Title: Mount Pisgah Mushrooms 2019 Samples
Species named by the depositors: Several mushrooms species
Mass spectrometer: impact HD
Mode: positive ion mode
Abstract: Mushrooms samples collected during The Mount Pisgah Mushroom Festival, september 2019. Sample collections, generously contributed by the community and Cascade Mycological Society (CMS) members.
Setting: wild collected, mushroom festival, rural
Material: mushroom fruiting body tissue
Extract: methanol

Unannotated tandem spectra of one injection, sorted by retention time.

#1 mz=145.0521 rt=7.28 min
128.0241 [100]
145.0531 [35]
129.0233 [19]
62.8958 [9]
101.0114 [7]
105.0172 [7]
95.0189 [6]
98.0664 [6]
84.0144 [5]
123.9388 [4]

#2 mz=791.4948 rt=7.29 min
729.4946 [100]
730.4973 [42]
747.5040 [12]
731.5010 [10]
748.5109 [5]
732.5009 [3]

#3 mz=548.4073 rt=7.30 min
548.4055 [100]
288.1461 [98]
270.1343 [80]
271.1389 [23]
289.1500 [23]
342.1982 [21]
344.2139 [15]
412.2794 [15]
81.0399 [10]
86.0649 [10]
530.3989 [10]
480.3362 [9]
324.1840 [8]
343.2020 [8]
302.1655 [7]
242.1320 [7]
149.1100 [6]
137.1078 [6]
109.0730 [6]
135.0945 [5]
232.1111 [5]
184.9570 [5]
243.1412 [5]
260.1476 [4]
545.3877 [4]
105.0427 [4]
123.0556 [4]
272.1474 [4]
394.2592 [4]
296.2521 [4]
413.2773 [4]
345.2218 [4]
290.1654 [4]
481.3688 [4]
174.0297 [4]
69.0374 [3]

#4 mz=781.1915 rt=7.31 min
781.1909 [100]
184.0544 [9]
575.5050 [8]
657.4738 [5]
779.5227 [5]
359.0537 [5]
285.9980 [5]
284.9958 [4]
357.0589 [4]
777.5551 [4]
216.9061 [4]
446.8070 [4]
80.9183 [4]
777.4986 [4]
225.0260 [4]
227.0333 [4]
607.4311 [4]
778.5587 [4]
339.1820 [4]

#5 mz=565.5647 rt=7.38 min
282.2655 [100]
310.2990 [99]
311.3023 [23]
327.3252 [23]
283.2694 [23]
299.2925 [22]
281.2821 [20]
309.3155 [17]
565.5647 [8]
86.0667 [3]
328.3357 [3]
312.3048 [3]
284.2729 [2]

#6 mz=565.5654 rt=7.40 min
310.2992 [100]
282.2662 [92]
327.3252 [29]
283.2681 [26]
281.2822 [25]
311.3026 [22]
299.2927 [22]
309.3141 [18]
565.5632 [11]
328.3280 [7]
86.0674 [6]
300.2953 [6]
563.3839 [2]

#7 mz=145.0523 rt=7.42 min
128.0241 [100]
145.0525 [43]
129.0222 [33]
64.8928 [11]
62.8972 [11]
121.9410 [9]
101.0096 [8]
86.0668 [5]

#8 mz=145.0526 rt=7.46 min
128.0240 [100]
145.0522 [31]
129.0233 [22]
121.9421 [8]
131.9376 [7]
64.8953 [7]
62.8973 [6]
105.0197 [4]
119.0247 [4]

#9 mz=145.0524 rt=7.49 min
128.0240 [100]
145.0522 [44]
129.0234 [22]
62.8961 [13]
131.9359 [8]
70.0323 [5]
115.0273 [5]
91.0243 [4]
121.9402 [4]

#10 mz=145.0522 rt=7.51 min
128.0238 [100]
145.0513 [31]
129.0239 [15]
101.0100 [7]
121.9420 [6]
77.0070 [4]
131.9355 [4]
103.9266 [3]

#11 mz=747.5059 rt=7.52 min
747.5069 [100]
86.0669 [7]
729.4937 [5]
730.5143 [2]
175.0376 [2]
745.5721 [2]
205.0502 [2]
659.4977 [2]
437.1920 [2]
327.8917 [2]
745.5403 [1]
744.5638 [1]
133.0767 [1]
184.0505 [1]

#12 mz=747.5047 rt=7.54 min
747.5050 [100]
86.0668 [10]
729.5079 [5]
730.5049 [3]
659.4761 [3]
153.1114 [2]
192.9892 [2]
603.5334 [2]
176.0430 [2]
175.0435 [1]
745.4496 [1]
658.4611 [1]
744.6016 [1]
133.0782 [1]
139.0878 [1]
745.5932 [1]

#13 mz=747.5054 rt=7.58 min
747.5068 [100]
86.0676 [12]
729.4853 [6]
730.4921 [3]
745.4677 [2]
437.1829 [2]
175.0388 [2]
603.5214 [2]
744.4891 [2]
677.4861 [2]
745.5839 [2]
744.5708 [2]
744.4399 [1]
176.0545 [1]
321.2282 [1]

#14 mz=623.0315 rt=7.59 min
623.0316 [100]
540.0039 [90]
477.9862 [39]
558.0143 [32]
455.9829 [21]
475.9919 [16]
415.9632 [12]
393.9647 [11]
541.0070 [11]
413.9693 [8]
353.9490 [7]
331.9346 [6]
145.0522 [6]
395.9576 [5]
457.2241 [5]
269.9240 [5]
373.9650 [5]
289.9308 [5]
457.9802 [5]
478.9965 [4]

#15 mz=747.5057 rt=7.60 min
747.5007 [100]
86.0662 [20]
437.1859 [8]
745.5938 [6]
603.5354 [4]
729.4982 [4]
205.0475 [4]
176.0452 [3]
730.4957 [3]
175.0340 [3]
184.9614 [3]
146.8966 [3]

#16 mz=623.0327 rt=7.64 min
623.0313 [100]
540.0029 [95]
477.9850 [35]
558.0148 [35]
413.9672 [19]
455.9823 [18]
475.9883 [16]
541.0087 [15]
393.9611 [13]
415.9616 [10]
86.0683 [10]
353.9452 [8]
167.9787 [6]
351.9469 [6]
621.4381 [6]
186.9445 [6]
331.9505 [6]
478.9812 [6]
269.9206 [5]
329.9440 [5]
122.0728 [5]
457.9789 [5]
184.9617 [5]
282.2660 [4]
352.9322 [4]
269.9775 [4]
289.9309 [4]

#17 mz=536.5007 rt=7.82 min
262.2379 [100]
263.2406 [23]
280.2508 [18]
282.2658 [17]
250.2398 [9]
184.9592 [7]
264.2523 [5]
281.2831 [4]
281.2523 [4]
518.4955 [4]
176.0452 [3]
105.0417 [3]
365.1023 [3]
86.0674 [3]
251.1305 [3]
256.2468 [3]
234.2115 [3]
299.2960 [2]
175.0377 [2]
119.0609 [2]
94.0331 [2]
192.9907 [2]
161.1106 [2]
109.0729 [2]
251.2454 [2]
200.9577 [2]
341.1947 [2]
205.0447 [2]

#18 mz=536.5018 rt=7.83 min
262.2378 [100]
282.2665 [40]
263.2427 [18]
176.0442 [17]
280.2477 [14]
184.9625 [11]
283.2628 [8]
105.0419 [8]
94.0347 [7]
365.1501 [7]
93.0411 [6]
256.2439 [6]
501.1925 [6]
204.0408 [6]
205.0500 [6]
162.0258 [5]
217.1796 [5]
257.2521 [5]
336.7875 [5]
533.3633 [4]
119.0604 [4]
281.2819 [4]
299.2926 [4]
160.9984 [4]
121.0728 [4]
207.0813 [4]
86.0647 [4]
184.8609 [4]
289.7776 [4]

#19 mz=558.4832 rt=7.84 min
558.4837 [100]
86.0666 [69]
176.0457 [59]
184.9573 [33]
177.0968 [30]
146.8874 [29]
200.9575 [28]
293.1274 [26]
156.0249 [25]
145.0541 [23]

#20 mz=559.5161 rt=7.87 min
559.5167 [100]
557.4363 [16]
184.9596 [13]
86.0663 [9]
200.9542 [8]
557.4927 [7]
176.0449 [6]
557.3011 [4]
184.8698 [4]
133.9940 [4]
141.0658 [3]

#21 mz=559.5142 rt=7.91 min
559.5156 [100]
86.0653 [17]
557.4451 [7]
176.0433 [7]
200.9588 [6]
341.1997 [5]
557.4120 [5]
184.9581 [5]
299.1757 [4]
281.1186 [4]
205.0529 [4]
123.0155 [4]
556.4687 [4]
171.0534 [4]
145.0514 [3]
205.0259 [3]
237.0899 [3]
172.0090 [3]
337.0939 [3]

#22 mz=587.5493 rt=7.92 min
587.5486 [100]
176.0442 [6]
365.0958 [5]
205.0492 [4]
184.9568 [4]
184.8690 [4]
357.1905 [3]
132.9612 [3]
203.0271 [3]
146.8856 [3]
437.1865 [3]
209.0019 [3]

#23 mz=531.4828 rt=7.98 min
531.4833 [100]
176.0437 [7]
86.0657 [6]
162.0264 [5]
529.4147 [4]
184.9572 [4]
365.0939 [4]
193.0698 [4]
204.0371 [4]
529.3652 [4]
200.9612 [4]
178.9705 [3]
184.8666 [3]
192.9916 [3]
133.9937 [3]
529.3212 [3]

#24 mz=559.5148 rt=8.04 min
559.5149 [100]
184.9596 [12]
557.4353 [9]
200.9520 [5]
557.4845 [5]
86.0641 [5]
218.0595 [4]
284.2788 [4]
193.9900 [4]
253.1251 [4]
158.9398 [4]
319.1004 [4]
191.0247 [4]
205.0727 [4]
224.9531 [3]
242.9312 [3]
175.0316 [3]
260.9477 [3]

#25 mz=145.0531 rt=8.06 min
128.0244 [100]
145.0524 [24]
129.0253 [17]
62.8955 [13]
131.9356 [12]
121.9399 [5]
105.0127 [5]
116.9444 [4]

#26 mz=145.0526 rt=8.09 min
128.0240 [100]
62.8963 [24]
129.0195 [18]
131.9375 [15]
121.9389 [15]
145.0522 [15]
77.0048 [7]
64.8956 [6]
123.9385 [5]
101.0116 [5]
130.0129 [5]

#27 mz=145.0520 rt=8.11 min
128.0232 [100]
129.0252 [32]
145.0517 [31]
62.8969 [11]
64.8942 [11]
77.0046 [9]
121.9401 [7]
101.0108 [6]
105.0144 [6]
127.0164 [4]
131.9348 [4]

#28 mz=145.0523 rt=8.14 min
128.0240 [100]
129.0204 [30]
145.0528 [28]
62.8978 [19]
121.9399 [14]
130.0197 [6]
131.9369 [5]
101.0080 [5]
64.8953 [5]

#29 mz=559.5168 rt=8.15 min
559.5151 [100]
557.4381 [11]
184.9630 [11]
200.9533 [9]
162.0289 [8]
176.0441 [5]
202.0284 [5]
242.9229 [5]
86.0654 [3]

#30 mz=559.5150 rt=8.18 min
559.5133 [100]
557.4439 [13]
86.0664 [10]
200.9550 [6]
184.9594 [5]
192.9898 [5]
205.0527 [5]
176.0438 [4]
263.1422 [4]
338.0418 [3]
